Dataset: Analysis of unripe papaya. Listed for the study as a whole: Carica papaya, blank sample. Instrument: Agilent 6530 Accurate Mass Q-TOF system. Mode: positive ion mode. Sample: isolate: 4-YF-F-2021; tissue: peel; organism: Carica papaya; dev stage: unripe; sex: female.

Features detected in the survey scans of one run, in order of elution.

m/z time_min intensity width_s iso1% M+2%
131.928 5.16 1.3e3 4 - -
172.973 5.16 1.2e3 10 - -
143.960 5.16 1.3e3 3 - -
186.958 5.17 1.6e3 2 - -
270.133 5.18 1.6e3 36 - -
191.950 5.20 1.5e3 2 - -
176.026 5.20 1.2e3 2 - -
143.960 5.22 1.2e3 2 - -
156.974 5.23 1.2e3 4 - -
116.977 5.26 1.2e3 2 - -
143.960 5.29 1.2e3 9 - -
186.962 5.30 1.5e3 5 - -
191.954 5.30 1.2e3 7 - -
114.983 5.31 1.7e3 8 - -
176.025 5.31 1.2e3 7 - -
142.961 5.33 1.8e3 9 - -
98.978 5.34 1.7e3 7 - -
139.965 5.35 1.9e3 10 - -
149.043 5.35 1.5e3 7 - -
139.967 5.35 1.5e3 3 - -
131.930 5.37 1.4e3 13 - -
182.982 5.37 2.5e3 8 - -
159.969 5.37 1.4e3 13 - -
149.045 5.38 1.8e3 5 - -
100.936 5.38 1.4e3 10 - -
111.983 5.39 1.4e3 4 - -
112.958 5.40 1.8e3 21 - -
98.982 5.41 1.8e3 3 - -
140.954 5.42 2.1e3 17 - -
133.067 5.42 1.7e3 13 - -
100.932 5.43 1.3e3 2 - -
172.971 5.45 1.2e3 4 - -
116.980 5.46 1.3e3 9 - -
77.501 5.46 1.2e3 5 - -
100.936 5.47 1.2e3 2 - -
98.981 5.48 1.6e3 7 - -
159.966 5.48 1.3e3 4 - -
111.984 5.49 1.5e3 12 - -
100.932 5.50 1.5e3 2 - -
186.960 5.51 1.7e3 12 - -
